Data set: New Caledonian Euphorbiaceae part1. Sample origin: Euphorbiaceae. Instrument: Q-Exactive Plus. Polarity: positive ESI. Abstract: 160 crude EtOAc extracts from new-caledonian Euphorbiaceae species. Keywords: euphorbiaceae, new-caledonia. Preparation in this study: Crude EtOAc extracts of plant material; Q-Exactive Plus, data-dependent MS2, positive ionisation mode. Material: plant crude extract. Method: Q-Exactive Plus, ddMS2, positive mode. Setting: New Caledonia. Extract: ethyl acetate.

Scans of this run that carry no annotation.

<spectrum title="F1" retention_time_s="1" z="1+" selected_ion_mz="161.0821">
<peak_mz>161.0821 120.0558 93.0450 68.0501 121.0639 95.0609 96.0446 134.0711 119.0604 54.0344 92.0498 79.0296 111.0558 69.0453 80.0501 67.0295 140.8913</peak_mz>
<intensity>10000 8931 6836 3391 2798 2488 2129 1796 1750 1201 728 710 594 423 402 389 301</intensity>
</spectrum>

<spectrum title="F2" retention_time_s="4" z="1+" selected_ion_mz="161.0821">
<peak_mz>161.0821 120.0557 93.0450 68.0501 121.0641 96.0447 119.0606 134.0712 95.0608 54.0346 79.0295 69.0452 92.0498 111.0555 107.0606 67.0296 108.0560 105.0449 121.0403 94.0530 144.0555 66.0343 136.0505 78.0343 86.0052 94.0403 52.0191</peak_mz>
<intensity>10000 8472 6606 4036 2615 2354 2274 1584 1443 1312 1067 1033 919 784 379 352 335 323 259 235 233 226 204 192 185 177 174</intensity>
</spectrum>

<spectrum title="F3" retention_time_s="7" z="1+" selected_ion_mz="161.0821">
<peak_mz>161.0821 120.0558 93.0451 68.0501 95.0606 96.0449 121.0639 119.0602 134.0716 54.0346 79.0296 64.8971 92.0498 111.0555 67.0296 108.0561 69.0452 52.0187 66.0344 136.0502 57.0451 78.0345 105.0451</peak_mz>
<intensity>10000 8384 7007 4055 2321 2161 2010 1943 1760 1710 1262 1244 872 844 784 720 390 338 318 283 215 197 178</intensity>
</spectrum>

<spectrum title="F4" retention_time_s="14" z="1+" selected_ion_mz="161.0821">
<peak_mz>161.0822 120.0558 93.0451 68.0501 96.0447 121.0641 119.0605 134.0711 95.0607 79.0295 54.0344 92.0498 111.0555 67.0296 69.0452 107.0607 108.0558 94.0405 94.0533 52.0189 94.0480 144.0555 136.0510 121.0403 57.0453 66.0344 80.0499 82.0291</peak_mz>
<intensity>10000 8281 5913 3911 2347 2277 2010 1941 1852 1251 1071 912 887 779 638 584 566 292 277 232 227 220 204 166 161 156 155 150</intensity>
</spectrum>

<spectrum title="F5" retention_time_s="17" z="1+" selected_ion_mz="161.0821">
<peak_mz>161.0822 120.0558 93.0451 68.0501 121.0639 96.0447 134.0717 95.0608 54.0344 119.0606 79.0295 111.0556 69.0453 92.0500 107.0605 67.0296 56.0502 108.0562 86.9798 94.0532 50.0021</peak_mz>
<intensity>10000 8003 5645 3892 2695 2452 1917 1914 1611 1484 1321 995 838 406 395 326 237 237 232 229 217</intensity>
</spectrum>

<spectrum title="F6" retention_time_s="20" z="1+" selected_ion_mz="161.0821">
<peak_mz>161.0821 120.0558 93.0451 68.0501 121.0639 96.0448 134.0714 95.0609 119.0605 79.0296 54.0345 111.0553 92.0498 108.0558 67.0296 69.0452 66.0344 107.0604 94.0401 136.0505 105.0452 133.0630 57.0452 127.1189 78.0340 137.0591 126.8334</peak_mz>
<intensity>10000 8276 6377 3374 3003 2208 2196 1824 1637 1239 886 718 699 432 417 391 323 305 295 281 242 227 208 170 162 159 154</intensity>
</spectrum>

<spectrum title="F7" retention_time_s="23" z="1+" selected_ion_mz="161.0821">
<peak_mz>161.0821 120.0558 93.0451 68.0501 121.0639 96.0447 95.0608 134.0714 119.0603 54.0345 79.0295 92.0500 69.0453 111.0557 66.0344 136.0504 67.0295 80.0497 78.0342 105.0454 52.0189 94.0533 81.0449 107.0605</peak_mz>
<intensity>10000 7993 7354 3269 2583 2456 2384 2201 2117 1484 1454 1072 971 477 407 390 287 261 246 244 231 228 222 218</intensity>
</spectrum>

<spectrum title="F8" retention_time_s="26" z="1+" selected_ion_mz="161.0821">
<peak_mz>161.0821 93.0451 120.0557 68.0501 121.0640 95.0607 96.0447 134.0710 119.0607 79.0295 54.0344 108.0556 111.0555 92.0498 64.9606 64.9578 107.0608 105.0449 69.0453 67.0296 136.0502 81.0454 144.0544 80.0504 94.0482 108.0019</peak_mz>
<intensity>10000 7437 7393 3792 3103 2576 2136 2069 1910 1407 1226 1205 1188 593 500 484 463 432 407 329 287 266 253 250 237 211</intensity>
</spectrum>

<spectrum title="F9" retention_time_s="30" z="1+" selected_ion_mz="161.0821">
<peak_mz>161.0821 120.0558 93.0452 68.0501 121.0639 95.0609 96.0448 119.0605 79.0296 134.0714 64.9568 54.0345 92.0497 64.9605 111.0553 108.0557 67.0294 69.0454 66.0344 107.0607 63.9875</peak_mz>
<intensity>10000 8521 6396 3894 2998 2367 2098 1814 1700 1534 1365 1309 703 694 670 580 507 492 490 415 284</intensity>
</spectrum>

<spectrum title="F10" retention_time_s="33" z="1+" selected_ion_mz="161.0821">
<peak_mz>161.0820 120.0558 93.0451 68.0500 121.0639 96.0446 134.0714 95.0606 119.0603 79.0294 54.0344 69.0451 92.0499 111.0556 91.0130 107.0606 58.0306</peak_mz>
<intensity>10000 7280 5332 3542 2610 2549 2117 1956 1671 916 785 527 508 493 393 388 362</intensity>
</spectrum>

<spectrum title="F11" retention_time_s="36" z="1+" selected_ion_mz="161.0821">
<peak_mz>161.0821 120.0558 93.0452 68.0501 121.0639 134.0714 119.0609 96.0446 95.0607 79.0296 54.0345 67.0296 111.0557 92.0501 69.0453 108.0558 94.0535 107.0602 66.0344 136.0515 94.0401 94.9675 105.0709 157.9344 94.0481</peak_mz>
<intensity>10000 8413 6089 3506 2974 2399 2252 1877 1610 1345 1293 674 630 532 460 415 411 403 332 326 307 282 278 277 275</intensity>
</spectrum>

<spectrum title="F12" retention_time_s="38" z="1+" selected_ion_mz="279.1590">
<peak_mz>149.0235 65.3926 52.5568 74.9557 126.6823 80.4833</peak_mz>
<intensity>10000 3120 657 593 575 493</intensity>
</spectrum>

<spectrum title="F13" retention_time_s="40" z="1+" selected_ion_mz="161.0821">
<peak_mz>161.0821 120.0557 93.0451 68.0501 121.0639 96.0449 134.0713 95.0607 119.0606 79.0294 54.0345 111.0554 67.0296 69.0453 92.0498 108.0557 107.0608 67.0817 132.8356 105.0709 114.0082</peak_mz>
<intensity>10000 7339 6304 3445 2939 2737 2272 1847 1581 1364 1226 764 697 612 435 435 381 339 338 311 289</intensity>
</spectrum>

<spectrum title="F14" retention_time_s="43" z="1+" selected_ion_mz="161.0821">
<peak_mz>161.0822 120.0558 93.0451 68.0501 121.0641 134.0712 96.0447 95.0610 119.0606 79.0295 111.0554 92.0502 54.0345 67.0299 108.0561 69.0452 82.9252 144.0555 121.8751 150.0882 114.9626 51.9204 56.0289</peak_mz>
<intensity>10000 9238 5918 4067 2915 2661 2458 1841 1509 816 724 724 673 565 463 410 363 361 355 339 335 323 318</intensity>
</spectrum>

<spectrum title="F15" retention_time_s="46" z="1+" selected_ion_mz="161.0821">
<peak_mz>161.0821 120.0558 93.0451 68.0501 121.0633 134.0712 95.0606 96.0448 119.0602 54.0346 79.0297 111.0551 69.0452 67.0296 108.0561 105.0449</peak_mz>
<intensity>10000 9707 7969 4658 3293 2869 2695 2507 2346 1309 1000 867 833 802 668 605</intensity>
</spectrum>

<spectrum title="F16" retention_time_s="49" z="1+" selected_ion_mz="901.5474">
<peak_mz>545.2187 573.2135 546.2217 499.2131 529.2237 517.2238 605.2394 555.2029 574.2166 518.2281 527.2071 530.2273 535.2353 501.2353 500.2125 69.0705 473.1918 563.2282 606.2429 471.2180 83.0861 577.2448 97.1016 562.2183 528.2123 556.2065 489.1903 516.2167</peak_mz>
<intensity>10000 2678 2377 2290 2230 2137 1267 779 635 550 533 524 510 456 455 428 415 408 345 304 281 278 245 234 231 214 201 198</intensity>
</spectrum>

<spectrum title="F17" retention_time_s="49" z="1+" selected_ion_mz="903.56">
<peak_mz>546.2219 545.2185 547.2244 531.2381 574.2166 500.2177 530.2267 518.2271 499.2126 529.2230 517.2234 559.2346 573.2136 515.2477 606.2421 485.2352 575.2200 501.2285 519.2314 556.2056 532.2448 528.2130 605.2400 69.0705 536.2379 502.2384 503.2496 476.2602</peak_mz>
<intensity>10000 5049 3286 3267 2493 2472 2246 2157 1544 1492 1378 1278 1169 1144 1115 961 959 881 718 709 685 556 540 538 497 479 453 446</intensity>
</spectrum>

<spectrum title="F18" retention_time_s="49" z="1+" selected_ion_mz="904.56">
<peak_mz>531.2375 547.2242 546.2213 532.2421 559.2337 515.2451 485.2338 545.2174 575.2192 560.2374 500.2169 501.2224 574.2158 530.2267 516.2493 518.2265 519.2302 548.2269 486.2426 476.2596 529.2192 607.2452 499.2122 503.2459 504.2531 517.2209 606.2408 591.2614</peak_mz>
<intensity>10000 8374 8081 5239 3884 3501 3198 2717 2546 2340 2288 2252 2164 2081 2039 2030 1997 1754 1699 1423 1368 1294 1255 1218 1207 1080 971 859</intensity>
</spectrum>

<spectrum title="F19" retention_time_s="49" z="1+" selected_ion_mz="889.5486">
<peak_mz>533.2183 505.2231 593.2388 611.2495 551.2283 561.2135 534.2207 523.2375 517.2242 552.2343 487.2126 477.1872 506.2293 594.2406 69.0705 579.2224 565.2446 612.2542 550.2167 515.2048 538.2208 83.0861 504.2150 543.2036 562.2180 479.1976 501.1931 489.2386</peak_mz>
<intensity>10000 3794 3591 2922 2676 2524 2220 1598 1542 1414 1170 1007 933 800 756 739 710 672 671 489 483 464 440 437 432 412 406 397</intensity>
</spectrum>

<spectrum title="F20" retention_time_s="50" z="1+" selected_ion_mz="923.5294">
<peak_mz>551.2040 552.2072 595.1930 645.2296 569.2137 81.0701 601.2413 596.1967 95.0856 586.2161 585.2083 627.2223 523.2086 93.0700 109.1011 525.2245 107.0852 121.1008 69.0703 547.2320 554.1903 105.0700 119.0855 646.2327 67.0546 567.1953 528.2122 568.2059</peak_mz>
<intensity>10000 2435 2000 805 652 644 591 555 487 471 446 409 370 353 313 303 298 297 242 235 225 218 208 184 169 167 166 161</intensity>
</spectrum>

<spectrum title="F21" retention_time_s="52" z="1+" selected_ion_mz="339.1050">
<peak_mz>339.1048 185.0418 150.9510 61.0111 160.0760 224.8969 62.0190 225.8862 79.0216 226.8907 249.8718 177.0517 177.0151 208.8822 206.8864 137.0589 267.8813 168.9611 213.9745</peak_mz>
<intensity>10000 1515 1005 989 790 680 427 423 386 316 273 225 222 215 186 184 183 182 179</intensity>
</spectrum>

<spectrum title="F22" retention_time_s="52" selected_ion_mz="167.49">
<peak_mz>134.9198 79.0217 152.9303 78.0139 157.0109 61.0113 150.9510 90.9481 116.9093 62.9906 134.9560 71.9299 72.9376 62.0191 115.9841 114.9864 117.9597 123.9916 124.9898 89.9403 143.9672 152.9661 102.9481 144.9880 107.9507 81.0175 149.9432 141.0161</peak_mz>
<intensity>10000 5771 3623 3269 2532 2350 2203 1832 1782 1586 1226 1066 948 933 887 836 758 757 693 573 561 493 471 446 429 395 381 369</intensity>
</spectrum>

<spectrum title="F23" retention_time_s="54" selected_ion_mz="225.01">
<peak_mz>62.0192 165.0067 61.0113 137.0117 71.9299 90.9481 55.9352 155.0221 183.0171 166.0075 150.9510 146.9960 64.0150 72.9377 179.9548 118.9249 134.9565 178.9453 105.9173 151.9593 63.0225 136.9354 155.9748 196.9564 133.9484 134.9194 89.9406 87.9069</peak_mz>
<intensity>10000 7739 2222 2148 1696 1293 1110 1100 1093 1029 1010 988 976 893 765 716 635 580 574 529 516 480 477 384 357 349 339 334</intensity>
</spectrum>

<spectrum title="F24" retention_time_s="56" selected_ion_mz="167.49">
<peak_mz>134.9197 79.0217 152.9302 157.0108 61.0113 78.0139 90.9481 116.9093 150.9510 62.9906 71.9299 72.9376 134.9559 143.9669 114.9864 102.9480 89.9401 62.0191 115.9842 124.9895 141.0159 123.9918 107.9507 139.0000 149.9435 144.9874 137.9432 152.9664</peak_mz>
<intensity>10000 5269 3621 3359 2419 2323 1678 1663 1543 1290 1261 970 945 683 503 493 480 470 460 429 426 412 401 385 375 358 288 274</intensity>
</spectrum>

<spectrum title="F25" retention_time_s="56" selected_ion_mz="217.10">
<peak_mz>157.0108 61.0113 139.0001 158.0141 199.0037</peak_mz>
<intensity>10000 1051 486 226 204</intensity>
</spectrum>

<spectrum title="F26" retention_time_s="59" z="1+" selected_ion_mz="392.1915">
<peak_mz>149.0232 167.0702 71.0861 150.0266 57.0706 85.0288 167.0341 329.0278 79.0431 145.1009</peak_mz>
<intensity>10000 1631 1313 1282 1150 273 145 144 119 118</intensity>
</spectrum>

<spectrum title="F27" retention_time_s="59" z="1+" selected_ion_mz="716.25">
<peak_mz>369.1155 370.1187 207.0627 185.0419 206.0546 208.0666 371.1201</peak_mz>
<intensity>10000 2886 2810 1076 635 392 268</intensity>
</spectrum>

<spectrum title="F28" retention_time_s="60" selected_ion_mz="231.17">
<peak_mz>114.0915 131.1179 85.9801 213.1596 214.1437 55.0549 115.0949 101.0599 83.0495 167.0701 96.0811 72.0812 214.1631</peak_mz>
<intensity>10000 2040 1370 1265 685 540 537 377 269 256 181 139 136</intensity>
</spectrum>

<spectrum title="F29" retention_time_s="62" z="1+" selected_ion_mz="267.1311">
<peak_mz>153.0997 267.1312 144.9471 91.0577 79.0217 73.0474 250.1070 208.0905 239.1467 188.9372 62.0191 154.1034 220.8838 61.0112 206.9476 166.0441 202.8735 137.0207 155.0717 97.0295 145.9482 177.0542</peak_mz>
<intensity>10000 5415 1792 1135 706 652 652 645 563 562 370 320 313 241 222 217 194 182 163 159 157 150</intensity>
</spectrum>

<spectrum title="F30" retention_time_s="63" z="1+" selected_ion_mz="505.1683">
<peak_mz>505.1681 175.0365 343.1147 185.0422 309.0954 442.1093 176.0405 221.0518 443.1148 476.2422 257.8445 437.3092 83.0427</peak_mz>
<intensity>10000 9307 2074 1186 1027 376 337 299 279 230 213 200 192</intensity>
</spectrum>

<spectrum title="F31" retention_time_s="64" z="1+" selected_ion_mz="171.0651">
<peak_mz>111.0443 139.0389 171.0650 83.0496 112.0475 155.0338 89.0713 65.0392 93.0338 121.0397 72.0449 140.0419 125.0598 153.0546 148.9770 157.0493 130.9662 68.9977</peak_mz>
<intensity>10000 3572 1936 541 490 341 336 285 266 244 241 196 190 180 161 137 116 110</intensity>
</spectrum>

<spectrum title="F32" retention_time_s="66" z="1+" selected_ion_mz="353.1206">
<peak_mz>353.1205 185.0420 191.0676 191.0312 79.0216 174.0549 192.0643 274.9268 218.0698 221.1317 324.9667 67.0151 120.8589 285.2183</peak_mz>
<intensity>10000 4585 773 746 403 260 181 173 170 159 153 152 149 145</intensity>
</spectrum>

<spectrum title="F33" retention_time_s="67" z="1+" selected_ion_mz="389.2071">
<peak_mz>254.1385 371.1965 389.2075 353.1857 339.1702 160.0755 296.1492 212.1277 372.1993 236.1276 255.1422 94.0655 144.0806 321.1593 224.1282 226.1437 194.1172 357.1798 340.1730 222.1115 278.1391 148.0755 354.1891 162.0907 341.1852 297.1529 132.0803 242.1383</peak_mz>
<intensity>10000 7603 5557 2354 2202 2009 1720 1304 1210 955 905 900 655 634 585 548 438 422 349 324 309 286 280 234 231 222 221 212</intensity>
</spectrum>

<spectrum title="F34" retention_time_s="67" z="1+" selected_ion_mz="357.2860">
<peak_mz>227.1753 114.0915 244.2019 357.2859 340.2587 131.1179 209.1648 96.0811 339.2754 322.2487 228.1790 226.1910 341.2623 245.2053 113.1075 115.0950 69.0703 210.1687 210.1484 323.2510 228.1592 79.0547</peak_mz>
<intensity>10000 9468 5591 4690 3118 3064 2427 1565 1273 1025 956 805 522 502 397 319 247 218 218 169 151 124</intensity>
</spectrum>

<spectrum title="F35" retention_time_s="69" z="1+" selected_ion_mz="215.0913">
<peak_mz>109.0650 151.0752 81.0703 133.0648 179.0701 137.0596 161.0596 123.0806 105.0701 95.0859 83.0496 97.0288 152.0788 55.0548 110.0683 93.0701 107.0858 197.0809 71.0133 149.0595 132.0443 121.0647 167.0704 180.0733 135.0804 79.0546 82.0737 134.0681</peak_mz>
<intensity>10000 7861 6064 3535 2878 2603 2330 2115 1331 1092 721 709 612 590 569 564 562 516 516 410 386 385 381 378 362 354 262 150</intensity>
</spectrum>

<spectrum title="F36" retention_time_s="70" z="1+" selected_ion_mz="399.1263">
<peak_mz>219.0624 399.1258 237.0735 203.0524 185.0424 71.0861 111.0443 101.0601 193.0837 85.1014 381.1148 224.1076 129.0546 220.0660 57.0706 264.8571 167.0707</peak_mz>
<intensity>10000 5825 4521 2766 2261 1965 1689 1571 1429 1389 818 800 790 608 591 396 326</intensity>
</spectrum>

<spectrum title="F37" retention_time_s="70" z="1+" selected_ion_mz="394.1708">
<peak_mz>179.0701 109.0650 197.0806 151.0752 64.0266 64.0228 137.0599 215.0911 161.0596 180.0738 133.0647 85.0285 81.0702 156.1379 95.0856 150.8491 167.0707 273.0284 150.0269 89.8679</peak_mz>
<intensity>10000 3159 3103 2922 1562 1476 1351 927 723 661 421 346 278 218 203 203 198 191 190 182</intensity>
</spectrum>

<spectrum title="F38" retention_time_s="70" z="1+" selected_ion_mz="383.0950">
<peak_mz>185.0419 221.0420 221.0784 222.0764 206.0193 186.0461 85.0290 222.0446 253.1530 263.0881 182.9223</peak_mz>
<intensity>10000 3001 922 625 309 278 191 180 176 147 128</intensity>
</spectrum>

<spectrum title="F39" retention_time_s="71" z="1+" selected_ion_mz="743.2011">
<peak_mz>185.0421 221.0421 383.0938 384.0975 186.0456 222.0452 383.1327 385.1042</peak_mz>
<intensity>10000 5078 3271 876 846 838 296 172</intensity>
</spectrum>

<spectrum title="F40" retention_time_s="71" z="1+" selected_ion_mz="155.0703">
<peak_mz>140.0467 95.0495 123.0442 113.9639 141.0500 125.0233 155.0702 72.9377 105.0450 131.9742 67.0548 96.0528 90.9481</peak_mz>
<intensity>10000 2247 1968 659 640 441 415 366 185 176 125 125 115</intensity>
</spectrum>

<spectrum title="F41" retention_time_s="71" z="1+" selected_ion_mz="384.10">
<peak_mz>185.0422 64.0633 220.0720 221.0777 181.0497 221.0421 301.0497 327.0657 186.0449 150.9670</peak_mz>
<intensity>10000 7901 4546 3229 3035 2872 2424 2187 644 597</intensity>
</spectrum>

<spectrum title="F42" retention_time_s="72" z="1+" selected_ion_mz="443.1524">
<peak_mz>443.1520 206.0548 259.0786 185.0419 113.0210 249.0733 207.0606 201.0370 203.0522 189.0527 413.1400 412.1372 95.0108 281.0995 368.1069 202.0440 83.0107 112.0134 96.0183 84.0186 383.1308 126.0283 281.1512 243.0840 157.0477 294.3619 87.9712 191.0308</peak_mz>
<intensity>10000 6050 2128 1647 1195 1034 883 829 826 826 702 532 523 473 434 299 267 264 204 190 176 164 164 162 153 152 143 130</intensity>
</spectrum>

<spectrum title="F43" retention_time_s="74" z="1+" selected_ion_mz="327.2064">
<peak_mz>327.2062 296.1640 284.1639 160.0753 270.1484 255.1490 166.1224 174.0911 94.0655 58.0658 111.0806 168.1380 180.1382 146.0596 212.1068 256.1557 297.1664 70.0656 96.0810 198.0913 285.1677 252.1375 297.1974 266.1544 224.1068 148.0751 225.1142 186.0911</peak_mz>
<intensity>10000 1094 909 583 565 500 431 390 323 295 253 250 209 204 186 145 142 139 139 128 126 104 101 98 96 90 90 83</intensity>
</spectrum>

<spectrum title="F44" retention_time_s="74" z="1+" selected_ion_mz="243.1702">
<peak_mz>114.0914 85.0652 113.0598 131.1178 115.0949 208.1329 114.0642 140.0467 86.0686 96.0810 243.1702 181.0492 155.0698 84.9602 113.1075 225.1591</peak_mz>
<intensity>10000 3826 2983 1410 550 350 172 170 169 153 152 136 127 109 107 105</intensity>
</spectrum>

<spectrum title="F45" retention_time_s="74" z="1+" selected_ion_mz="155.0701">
<peak_mz>123.0441 155.0701 95.0495 124.0524 139.0388 140.0470 113.9638 72.9376 141.0547 111.0442 131.9741 125.0593 96.0526</peak_mz>
<intensity>10000 5679 2273 2246 642 595 552 332 275 163 162 130 103</intensity>
</spectrum>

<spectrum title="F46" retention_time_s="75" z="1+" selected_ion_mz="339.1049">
<peak_mz>339.1039 321.1632 73.8941 102.9702 73.0049</peak_mz>
<intensity>10000 1225 803 798 753</intensity>
</spectrum>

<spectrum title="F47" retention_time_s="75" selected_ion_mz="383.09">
<peak_mz>220.0703 221.0779 185.0418 221.0419 234.9897 189.0518 203.0529 222.0828 216.9796 100.0453</peak_mz>
<intensity>10000 9588 8429 2047 1715 1489 460 428 395 298</intensity>
</spectrum>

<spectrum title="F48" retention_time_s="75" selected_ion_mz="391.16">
<peak_mz>391.1569 149.0232 85.0289 363.1440 63.9253 81.0340 57.0705 71.0860 145.1010 173.0960 119.0856 107.0857 205.0487 139.0388 177.0545 157.1012 161.0961 187.1119 137.0596 150.0269 127.0389 105.0700 197.0961 109.0285 143.0856 131.0858 189.0904 215.1063</peak_mz>
<intensity>10000 9219 1887 1687 1467 1136 1134 1063 1013 770 724 623 607 603 598 455 441 402 383 383 381 380 376 375 367 352 349 346</intensity>
</spectrum>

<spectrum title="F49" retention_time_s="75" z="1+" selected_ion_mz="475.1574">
<peak_mz>63.9298 475.1598 343.1146 175.0367 108.9225 53.9439</peak_mz>
<intensity>10000 4619 1416 834 658 625</intensity>
</spectrum>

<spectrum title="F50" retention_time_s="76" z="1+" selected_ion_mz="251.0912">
<peak_mz>191.0702 233.0807 204.0780 205.0855 177.0909 55.0185 151.0753 174.0674 193.0859 192.0736 179.0702 165.0908 162.0674 190.0624 146.0726 189.0542 178.0625 161.0596 145.0647 234.0838 63.9299 220.0726 221.0806 150.0672 203.0706 121.0650 173.0600 201.0550</peak_mz>
<intensity>10000 4768 2607 2483 1893 1686 1472 1345 1165 1151 1131 964 927 893 794 736 654 638 538 529 455 443 426 360 322 312 297 293</intensity>
</spectrum>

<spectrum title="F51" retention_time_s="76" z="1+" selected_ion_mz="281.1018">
<peak_mz>191.0702 167.0702 206.0575 193.0861 103.0393 221.0807 217.0857 192.0739 179.0701 61.0291 162.0674 219.0651 245.0806 97.0286 165.0910 147.0914 151.0754 250.9637 178.0621 203.0706 190.0624 161.0592 189.0542 164.0468 73.0289 57.0342 152.0463 85.0289</peak_mz>
<intensity>10000 2852 2275 1703 1526 1510 1073 1071 1008 918 914 882 862 775 769 725 663 533 526 486 483 474 453 434 425 420 400 398</intensity>
</spectrum>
